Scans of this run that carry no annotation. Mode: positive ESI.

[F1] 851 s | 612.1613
mz,intensity
149.044,4
207.032,7
207.060,2
223.064,74
225.043,19
266.999,5
281.051,68
285.009,8
297.081,8
299.061,43
355.069,100
553.361,3

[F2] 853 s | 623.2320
mz,intensity
154.965,3
162.001,3
180.941,3
184.983,2
187.207,4
309.107,3
339.310,4
344.256,3
367.439,3
379.159,3
474.027,4
477.391,3
511.306,11
519.131,3
535.383,3
558.294,3
562.654,4
563.470,7
565.121,2
567.339,100
571.373,3
577.187,3
587.423,3
588.135,3
604.591,3
605.455,8
606.383,4
615.047,7

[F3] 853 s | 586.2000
mz,intensity
237.079,62
238.080,39
239.076,100
240.077,24
241.072,13
312.100,2
313.095,7
314.096,3
315.092,3

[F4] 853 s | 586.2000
mz,intensity
237.043,10
238.051,7
239.052,19
240.043,5
241.026,4
313.070,3
373.043,3
374.033,2
375.051,3
535.229,3
536.269,12
537.098,100

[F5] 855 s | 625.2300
mz,intensity
144.125,63
184.068,28
190.136,19
209.257,32
215.028,40
237.198,31
240.210,23
313.356,100
324.236,23
357.137,24
367.699,34
377.357,42
379.286,21
381.136,22
387.220,20
423.461,25
452.448,52
461.370,37
491.351,28
527.718,19
540.232,26
553.354,43
565.475,33
569.385,64
583.688,42
589.667,28
602.412,40
606.401,38

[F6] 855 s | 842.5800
mz,intensity
364.321,7
383.225,10
404.278,5
504.345,4
505.189,6
549.447,4
602.110,9
614.366,12
634.843,3
672.297,15
706.367,14
711.525,6
716.851,5
721.547,7
722.566,4
754.413,4
757.459,100
768.520,5
776.477,16
778.559,7
779.552,4
782.710,5
783.499,13
800.406,6
807.265,6
816.221,4
824.448,13
825.184,10

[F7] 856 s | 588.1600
mz,intensity
237.076,4
238.043,4
239.017,15
240.018,7
241.019,10
375.075,3
537.220,5
538.234,12
539.076,100

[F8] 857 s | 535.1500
mz,intensity
134.897,2
149.044,4
163.060,17
165.057,5
181.070,3
207.031,8
208.032,2
221.084,9
223.028,4
223.080,5
225.042,16
226.042,4
227.039,8
237.079,100
238.080,34
239.076,63
241.038,5
241.091,2
243.032,3
311.097,34
312.099,15
313.096,39
343.016,8
357.066,3
359.172,2
361.026,6
434.469,3
520.570,2

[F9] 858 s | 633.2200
mz,intensity
238.249,10
251.227,9
306.873,14
337.349,12
340.975,24
355.223,12
357.260,8
400.903,28
405.235,10
411.107,68
475.045,48
503.330,10
517.300,12
521.289,11
531.454,10
532.520,8
547.862,29
548.722,15
559.314,11
563.040,55
570.036,11
573.323,22
579.164,13
584.174,27
585.411,10
614.830,53
615.515,100
616.499,16

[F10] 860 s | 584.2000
mz,intensity
237.079,100
238.080,31
239.076,55
311.097,5
312.098,2
313.096,7

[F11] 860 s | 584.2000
mz,intensity
237.033,18
238.022,7
239.083,13
313.139,3
373.083,5
535.038,100

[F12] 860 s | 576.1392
mz,intensity
180.931,11
238.143,13
263.220,9
314.924,11
319.220,11
321.347,10
349.259,10
376.131,7
387.249,11
419.420,12
437.460,8
445.380,18
457.202,7
475.410,8
491.092,17
502.143,7
506.465,7
513.186,29
515.725,8
516.504,19
517.247,19
518.326,7
531.442,8
539.336,12
557.552,63
558.440,100
559.412,33
568.331,12

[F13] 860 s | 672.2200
mz,intensity
147.065,2
149.045,7
163.060,23
181.071,4
221.084,12
237.079,100
239.095,4
253.074,9
281.051,15
285.010,3
297.046,2
299.062,10
311.098,11
327.093,34
341.017,5
355.070,73
359.029,5
400.984,5
401.111,5
415.036,10
429.088,11
489.055,3

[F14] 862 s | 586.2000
mz,intensity
237.079,68
238.080,43
239.076,100
240.077,24
241.072,16
311.097,2
312.098,2
313.095,9
314.097,4
315.094,4

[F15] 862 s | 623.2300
mz,intensity
128.122,9
131.035,7
144.854,5
168.977,6
180.923,5
197.909,6
199.028,7
211.185,5
215.147,8
219.218,10
221.005,7
239.220,20
239.878,8
253.317,8
293.069,5
300.968,9
311.097,6
313.334,100
349.375,13
367.366,39
383.387,6
385.311,7
532.919,4
533.737,8
536.118,9
563.460,7
567.421,58
605.790,14

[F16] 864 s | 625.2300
mz,intensity
131.031,17
182.084,32
190.229,17
197.090,37
200.176,17
211.125,22
220.150,20
224.102,17
267.235,27
302.025,17
313.311,100
314.342,53
368.347,21
387.178,40
437.124,20
451.346,20
489.935,24
500.490,40
539.244,18
540.045,25
541.165,38
543.778,24
564.024,69
565.385,19
567.317,29
590.094,59
606.556,24
616.488,23

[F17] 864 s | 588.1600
mz,intensity
237.136,3
238.092,6
239.060,16
240.120,8
241.135,10
315.196,3
375.165,2
499.500,2
536.346,2
537.316,5
538.227,15
539.103,100

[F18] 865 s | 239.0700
mz,intensity
74.076,9
80.869,21
89.105,48
123.031,44
133.005,94
135.078,8
141.154,15
149.105,15
179.220,30
181.071,40
197.959,30
203.158,27
207.252,21
208.923,25
211.204,15
221.114,100
222.147,12

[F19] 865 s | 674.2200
mz,intensity
149.045,8
163.060,28
165.057,6
181.070,6
184.073,72
185.078,6
221.084,13
237.079,100
238.079,31
239.076,40
253.074,14
254.076,5
281.051,15
283.047,8
299.062,8
301.059,6
311.098,7
313.095,8
327.093,41
328.093,18
329.090,32
343.014,5
355.069,42
356.070,27
357.067,61
403.114,5
417.035,8
431.087,14

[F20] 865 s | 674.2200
mz,intensity
183.941,10
237.058,48
237.963,18
239.038,20
327.032,5
328.098,3
329.062,5
354.972,15
355.961,9
356.935,26
401.040,3
402.027,3
403.128,7
577.309,5
578.275,8
579.001,41
614.472,3
624.328,19
625.058,100
655.267,2
656.471,5

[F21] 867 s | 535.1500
mz,intensity
140.881,6
162.158,5
163.060,14
174.997,6
181.124,5
194.019,5
221.085,12
225.041,14
227.040,8
237.079,100
238.079,30
239.076,51
251.277,5
291.102,6
311.097,32
312.098,10
313.095,51
343.017,7
371.163,9
432.058,7
463.418,6
475.881,7
527.121,6

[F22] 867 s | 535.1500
mz,intensity
237.056,100
238.097,42
239.066,72
311.142,17
312.108,8
313.077,21
357.096,2
431.114,5
475.339,4
517.451,9
526.975,6

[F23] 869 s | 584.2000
mz,intensity
237.079,100
238.080,31
239.076,55
311.097,5
312.099,2
313.096,7

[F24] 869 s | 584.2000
mz,intensity
236.989,18
238.037,7
239.086,10
313.048,3
373.000,6
533.550,2
535.018,100

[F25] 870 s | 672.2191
mz,intensity
146.982,6
149.044,12
163.060,23
181.071,4
221.084,17
225.041,3
237.079,100
239.094,5
253.074,16
266.999,3
281.051,18
285.009,5
297.045,8
299.061,14
311.098,10
327.093,60
341.018,9
355.069,57
359.027,5
400.985,8
415.036,13
429.087,7
488.441,9
489.054,4
489.446,5
555.378,7
612.435,8
613.443,3

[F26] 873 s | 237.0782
mz,intensity
95.094,3
104.084,63
105.040,8
121.116,2
123.054,20
131.065,4
133.090,3
139.106,7
149.141,4
151.019,4
154.921,2
159.121,7
163.012,6
167.143,5
171.169,5
172.178,4
175.100,4
177.173,22
179.120,24
181.146,5
191.174,14
193.061,5
195.133,12
201.203,15
209.222,6
218.116,16
219.162,100
220.174,4

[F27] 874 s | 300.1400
mz,intensity
84.085,4
111.048,2
112.055,11
122.907,7
136.083,13
152.041,14
171.057,8
190.213,2
191.112,6
193.184,9
195.219,12
208.972,4
212.104,3
215.061,6
217.928,4
221.813,6
233.105,10
239.226,5
240.143,18
254.305,5
263.944,5
265.332,24
269.168,9
282.228,16
283.187,100

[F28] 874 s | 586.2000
mz,intensity
237.092,9
238.064,7
239.083,17
240.009,4
241.102,3
313.198,3
375.156,4
535.116,3
536.348,12
537.108,100
567.492,2
568.428,3

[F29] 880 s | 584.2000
mz,intensity
237.050,21
238.072,8
239.032,13
313.085,3
371.150,3
373.106,4
533.268,2
534.272,7
535.132,100

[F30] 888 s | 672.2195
mz,intensity
237.043,18
253.057,23
327.094,5
355.053,47
371.054,2
401.066,3
429.054,3
575.824,3
577.019,33
621.431,3
622.534,15
623.151,100
637.190,3
654.742,2

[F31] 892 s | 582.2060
mz,intensity
237.064,36
311.082,17
371.073,7
533.064,100

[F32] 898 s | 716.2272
mz,intensity
147.065,3
149.045,11
163.060,3
207.032,3
221.084,5
223.063,14
225.043,8
237.079,60
266.999,13
281.051,24
285.009,20
297.082,3
299.061,17
311.098,2
341.017,45
355.069,100
359.028,32
371.101,6
415.035,2
429.088,17

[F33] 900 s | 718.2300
mz,intensity
223.057,3
225.058,2
280.978,4
283.005,5
297.029,5
298.132,2
299.004,4
340.985,2
342.946,2
355.025,12
356.025,7
356.985,14
371.052,14
372.059,7
372.998,16
429.015,39
430.047,34
431.017,83
445.048,16
446.085,17
447.048,35
521.035,8
652.970,12
667.167,5
668.908,100
682.260,4
683.125,50

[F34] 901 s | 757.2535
mz,intensity
200.116,28
261.302,34
357.251,23
397.203,29
408.227,30
439.189,22
477.292,21
486.157,20
500.145,51
503.518,62
535.097,38
539.425,24
594.433,29
607.702,24
621.026,37
621.952,35
626.502,27
639.577,21
656.418,20
672.069,37
672.912,27
697.281,71
698.508,100
701.337,41
727.589,21
738.408,33
739.157,82
739.830,40

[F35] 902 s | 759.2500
mz,intensity
184.110,53
283.281,62
429.143,75
430.104,33
430.906,31
450.359,58
479.263,34
487.746,82
503.168,56
504.174,41
510.324,44
526.345,50
552.318,32
561.287,58
562.174,82
563.036,69
614.513,41
664.565,31
667.356,57
671.585,33
673.837,50
685.546,32
699.712,100
700.781,41
707.828,52
710.223,33
741.099,31
750.406,32

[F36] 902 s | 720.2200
mz,intensity
184.064,5
355.071,7
356.114,7
357.001,19
358.012,7
359.043,6
373.121,16
374.051,9
375.118,11
429.028,11
430.037,18
431.018,63
432.023,46
433.014,68
445.169,5
446.093,8
447.031,29
448.015,17
449.115,26
465.340,7
466.406,6
523.126,6
654.562,7
655.190,12
669.236,8
670.329,30
671.092,100
685.083,81

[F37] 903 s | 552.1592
mz,intensity
147.065,5
149.045,18
163.061,4
221.085,7
237.079,88
243.173,2
281.051,60
299.061,44
328.074,2
341.018,7
344.976,5
355.069,3
359.029,6
359.890,2
383.140,16
384.144,19
415.037,32
439.203,37
440.206,100
495.265,3
496.268,20
503.105,7

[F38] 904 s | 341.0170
mz,intensity
109.150,2
285.307,3
323.177,6
324.966,100
325.999,51

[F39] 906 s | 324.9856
mz,intensity
111.110,10
120.985,6
123.022,18
126.991,3
137.016,23
139.166,5
140.108,3
179.900,3
195.099,3
202.196,6
203.243,4
204.191,3
212.935,14
219.095,11
223.161,3
237.224,7
240.254,10
241.989,5
249.919,13
251.139,22
261.166,6
265.804,19
267.337,16
269.339,6
287.957,6
289.285,10
296.347,10
307.267,100

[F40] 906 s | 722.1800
mz,intensity
720.743,1
720.799,1
720.852,1
720.916,1
720.972,1
721.184,100
721.432,1
722.185,89
722.357,1
722.440,1

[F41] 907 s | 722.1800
mz,intensity
357.006,24
359.085,16
431.140,24
431.976,50
433.016,67
434.080,21
435.053,38
447.040,13
448.065,14
449.101,35
450.148,18
451.205,16
662.412,28
663.544,19
672.991,100
687.112,60

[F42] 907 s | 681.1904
mz,intensity
163.012,12
207.068,5
223.002,3
237.051,100
311.143,13
355.101,4
385.105,9
429.065,3
459.152,11
569.274,5
625.314,23
647.358,3

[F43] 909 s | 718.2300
mz,intensity
280.875,4
283.131,4
297.189,5
298.149,3
299.096,4
355.110,16
356.195,6
357.147,22
371.083,13
372.123,5
373.074,16
429.022,36
430.037,32
431.147,100
445.045,16
446.053,15
447.062,35
505.076,3
520.482,3
521.160,7
653.096,14
667.301,6
668.980,89
682.481,4
683.121,53

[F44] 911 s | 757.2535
mz,intensity
181.173,18
279.080,12
287.282,21
338.342,21
357.837,30
364.263,15
408.341,24
429.090,21
451.213,25
481.141,41
491.288,12
498.468,28
511.374,13
549.588,14
551.038,22
579.532,30
613.515,22
659.662,50
667.466,17
683.487,20
685.302,40
697.765,21
713.789,25
721.433,45
722.282,12
729.788,97
739.603,100
740.786,17

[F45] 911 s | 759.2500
mz,intensity
184.050,100
282.012,14
307.206,8
315.093,25
329.282,8
342.210,12
367.177,16
416.101,15
440.165,24
503.138,9
513.314,21
520.283,26
537.016,24
538.292,44
541.269,26
551.992,11
615.200,14
625.701,14
631.728,9
658.891,5
659.844,12
665.455,8
667.623,17
668.244,12
699.564,41
710.121,11
715.518,90
741.462,73

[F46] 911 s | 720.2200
mz,intensity
184.109,5
283.034,10
299.133,5
355.029,5
357.157,15
358.113,13
359.150,11
371.223,8
373.138,21
374.101,10
375.079,9
429.006,13
430.192,18
431.028,71
432.070,39
433.077,44
445.489,6
447.150,20
448.165,18
449.149,20
465.516,6
521.182,6
522.966,5
655.097,12
670.219,30
671.175,100
685.196,77
702.655,5

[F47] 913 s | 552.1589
mz,intensity
147.065,9
149.045,31
163.060,4
167.055,4
221.084,10
237.080,3
239.095,4
281.051,100
299.061,66
326.965,6
341.018,13
344.976,7
359.029,10
415.036,54
503.107,17

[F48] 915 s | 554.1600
mz,intensity
147.065,14
149.045,43
150.043,5
151.041,14
163.061,5
167.056,7
221.084,12
223.080,5
237.077,4
239.094,4
281.051,83
282.051,38
283.048,93
299.061,53
300.062,29
301.059,63
328.962,8
341.017,8
342.018,3
343.015,18
346.972,6
359.028,5
360.028,3
361.027,11
415.036,16
416.035,12
417.034,100
505.105,37

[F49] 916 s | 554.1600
mz,intensity
237.069,5
239.011,3
469.356,2
504.985,100
521.084,8
536.426,15
537.070,85
538.122,3

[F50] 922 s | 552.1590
mz,intensity
147.065,9
149.045,29
163.060,4
167.055,3
221.084,10
237.079,5
239.095,3
281.051,100
299.061,65
326.966,6
341.017,15
344.976,7
359.028,10
415.036,55
429.089,2
503.107,16

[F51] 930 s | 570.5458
mz,intensity
121.011,4
123.050,5
125.014,2
134.987,10
137.025,4
149.145,5
151.125,4
153.026,3
158.128,3
163.145,4
207.154,5
225.132,45
254.257,23
271.322,5
272.266,100
272.989,3
328.314,14
371.276,4
496.449,15
514.557,4
552.461,4
553.374,9

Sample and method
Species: Homo sapiens
Mass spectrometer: LTQ Velos ETD
Preparation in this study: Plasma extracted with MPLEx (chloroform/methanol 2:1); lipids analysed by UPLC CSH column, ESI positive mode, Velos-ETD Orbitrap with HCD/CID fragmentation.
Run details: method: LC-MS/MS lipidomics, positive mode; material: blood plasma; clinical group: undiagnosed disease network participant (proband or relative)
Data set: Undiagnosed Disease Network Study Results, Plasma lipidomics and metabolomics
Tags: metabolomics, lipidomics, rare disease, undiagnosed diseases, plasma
